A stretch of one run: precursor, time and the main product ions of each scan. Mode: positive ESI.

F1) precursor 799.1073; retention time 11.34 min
217.0177:539 393.0381:25 411.0454:999 587.0638:43 605.0731:280 799.1024:153

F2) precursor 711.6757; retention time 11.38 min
59.0631:369 119.0850:11 195.0370:89 217.0199:21 237.0834:30 296.1843:41 411.0495:59 412.4135:10 413.2609:20 651.3776:12 651.4244:74 658.4246:37 658.4422:37 676.4194:63 676.4688:150 693.6640:101 694.4462:95 694.4812:76 694.5150:13 711.6771:999

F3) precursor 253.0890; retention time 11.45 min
59.0635:411 88.9377:21 114.9543:21 116.9687:655 134.9794:53 152.9892:26 195.0369:999 253.0907:119

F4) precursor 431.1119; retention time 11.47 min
116.9680:143 134.9784:29 195.0360:662 237.0834:999 431.1127:94

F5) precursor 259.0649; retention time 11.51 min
59.0647:15 81.0745:7 98.9619:8 98.9753:50 113.9836:5 116.9488:10 126.9671:6 156.9625:12 157.9748:60 158.0125:108 175.9769:7 176.9819:5 180.9790:11 198.9992:18 199.0370:6 201.0423:5 217.0162:52 218.0202:125 241.0147:8 242.1032:6 242.1540:9 259.0645:999

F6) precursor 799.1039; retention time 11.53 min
217.0173:504 393.0322:22 411.0463:999 587.0621:38 605.0734:284 799.1024:182

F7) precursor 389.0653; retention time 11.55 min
116.9682:259 134.9784:37 195.0360:999 371.0534:216 389.0666:68

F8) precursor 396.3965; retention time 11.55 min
57.0711:44 59.0628:999 71.0861:43 100.1137:38 101.0604:217 113.1344:54 149.0223:532 159.1024:75 217.1410:48 249.0788:46 249.0847:40 250.1829:54 261.1510:94 268.2010:39 314.9963:46 325.2201:110 378.2098:46 379.1810:40 379.2114:201 379.2458:286 379.3080:51 396.3977:433

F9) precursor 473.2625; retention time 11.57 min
59.0632:179 116.9689:187 134.9803:48 195.0370:999 217.0154:31 237.0826:902 279.0919:222 388.2002:23 412.9422:28 412.9705:32 413.0239:28 413.1114:49 413.2647:25 473.2652:748

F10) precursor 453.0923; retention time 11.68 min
195.0369:26 217.0181:290 259.0652:999 332.9588:31 453.0956:327

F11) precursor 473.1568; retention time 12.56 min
59.0631:126 116.9680:166 134.9782:29 195.0360:862 237.0832:999 279.0926:183 388.2087:51 412.9653:37 473.1611:307

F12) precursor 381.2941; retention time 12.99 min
195.0360:66 217.0176:43 219.8757:22 239.0000:999 260.9587:29 262.9875:29 299.0025:20 299.1969:25 303.9745:69 310.2257:26 320.9576:67 321.0031:791 328.2385:107 346.2520:38 363.1957:48 364.2647:88 364.3122:25 381.2965:651

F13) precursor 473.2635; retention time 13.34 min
59.0633:147 116.9688:167 134.9789:29 195.0359:944 237.0827:999 279.0923:202 279.1615:21 388.2077:39 412.9619:31 413.3183:25 473.2647:840

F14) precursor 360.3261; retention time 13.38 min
85.0287:48 105.0337:122 127.0388:66 145.0486:113 163.0747:583 173.1301:21 213.1600:26 217.0188:37 240.1602:24 249.1837:52 289.0934:25 300.0230:23 300.1131:22 306.2083:31 318.9693:45 324.2168:133 325.1123:69 325.2231:32 342.2289:85 343.1016:62 343.1523:107 360.3225:999

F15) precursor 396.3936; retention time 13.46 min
59.0627:999 71.0873:35 101.0601:224 149.0231:513 195.0296:34 217.1420:51 249.0753:60 250.1888:68 261.1507:85 295.1993:44 307.2068:38 325.2194:103 343.2292:88 351.2399:92 361.2833:41 378.1902:97 378.2886:35 379.2134:229 379.2479:216 379.2757:83 379.3681:50 396.3937:406

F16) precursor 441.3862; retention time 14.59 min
59.0628:751 115.0779:106 116.9736:100 153.0039:221 195.0365:369 217.0132:78 247.0962:83 259.0676:170 299.0061:91 315.1558:70 321.2100:142 337.0128:339 362.9971:101 364.1956:365 378.1833:796 380.9517:77 381.0065:271 381.0232:168 383.3097:827 406.2469:359 424.2505:381 441.3840:999

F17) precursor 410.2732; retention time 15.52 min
59.0620:179 87.0457:181 101.0611:98 115.0744:264 149.0232:999 151.0298:102 167.0331:206 187.0945:95 195.0317:111 216.1437:92 231.1532:95 232.9874:122 261.1494:219 279.1567:267 332.9580:152 350.0804:136 374.1443:94 392.2500:137 393.2242:529 393.2691:144 393.3145:110 393.3399:131

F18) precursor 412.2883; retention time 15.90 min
59.0517:47 59.0625:24 87.0453:45 100.1132:30 116.9695:24 117.0912:35 148.8883:25 175.1329:30 195.0350:66 196.0390:29 217.0173:968 218.0218:999 232.9845:109 250.9925:46 293.0043:150 310.9781:107 311.0150:44 352.0424:105 367.2711:38 371.1636:65 395.2657:303 395.3903:22

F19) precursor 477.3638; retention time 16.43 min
59.0634:445 116.9687:99 195.0370:500 217.0208:90 239.0040:94 241.1087:24 283.2184:103 303.0416:53 363.3123:290 372.9467:118 416.9648:156 416.9922:31 417.0580:140 442.3240:256 460.2941:98 477.3666:999

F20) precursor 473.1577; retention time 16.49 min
59.0633:147 116.9678:179 134.9778:45 152.9854:24 195.0354:900 237.0833:999 279.0932:202 388.2133:58 412.9655:99 473.1596:205

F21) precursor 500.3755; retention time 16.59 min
59.0514:81 117.0907:82 175.1323:78 233.1798:58 291.2130:64 406.2151:54 437.1682:34 438.1603:34 438.1818:34 440.1507:34 441.9884:11 483.3215:24 483.3528:526 483.4365:71 500.3789:999

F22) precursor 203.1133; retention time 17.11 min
61.9295:60 82.9989:819 101.0090:999 101.9507:127 102.9545:151 111.0055:101 119.0186:125 120.9425:63 120.9653:71 130.9599:66 138.9515:45 141.0715:73 143.0250:306 143.0551:590 148.9541:47 155.0830:86 161.0678:141 161.9687:477 170.1071:40 185.0958:52 185.9734:52 203.1129:256

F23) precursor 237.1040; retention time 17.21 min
88.9375:63 114.9524:39 116.9684:999 134.9788:75 152.9892:26 195.0364:846

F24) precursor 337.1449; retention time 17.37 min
59.0636:269 116.9675:53 126.0907:50 143.1180:156 174.9228:93 195.0354:65 201.0467:182 216.9517:117 216.9697:34 217.0437:41 237.0858:36 238.0898:43 254.9761:97 256.9600:45 276.9279:54 276.9507:171 277.0319:101 279.0929:999 295.0311:32 319.2116:33 320.1667:67 337.1467:184

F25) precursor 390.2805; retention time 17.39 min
116.9681:416 117.9717:159 134.9784:67 135.9817:25 152.9891:27 195.0362:999 196.0394:990 263.2380:28 279.2315:39 330.0065:34 336.2511:36 354.2642:108 355.1168:21 355.2829:75 372.0576:400 372.2766:61 373.3131:36

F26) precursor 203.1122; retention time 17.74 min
61.9298:84 82.9991:767 101.0092:999 101.9498:53 102.9543:146 111.0044:55 117.9786:57 119.0196:121 120.9416:77 120.9676:58 125.0222:41 130.9625:40 143.0193:242 143.0553:613 161.0355:89 161.0658:252 161.9679:397 203.1116:178

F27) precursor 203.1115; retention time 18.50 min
61.9302:63 82.9984:935 84.0015:38 89.9331:24 101.0089:999 102.9544:52 111.0047:65 117.9791:28 119.0182:85 120.9402:60 130.9574:30 143.0186:301 143.0556:540 159.9935:24 161.0252:25 161.0658:242 161.9668:333 162.0052:82 167.0825:25 185.1333:26 188.1265:35 203.1131:189

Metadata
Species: Homo sapiens
Study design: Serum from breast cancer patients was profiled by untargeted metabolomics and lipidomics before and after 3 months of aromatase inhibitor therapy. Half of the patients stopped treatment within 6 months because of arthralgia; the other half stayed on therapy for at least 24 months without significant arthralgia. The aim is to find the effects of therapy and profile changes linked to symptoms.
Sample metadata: clinical group: no significant arthralgia, stayed on therapy; time: 3 months; method: positive mode; treatment: aromatase inhibitor therapy; material: serum
Data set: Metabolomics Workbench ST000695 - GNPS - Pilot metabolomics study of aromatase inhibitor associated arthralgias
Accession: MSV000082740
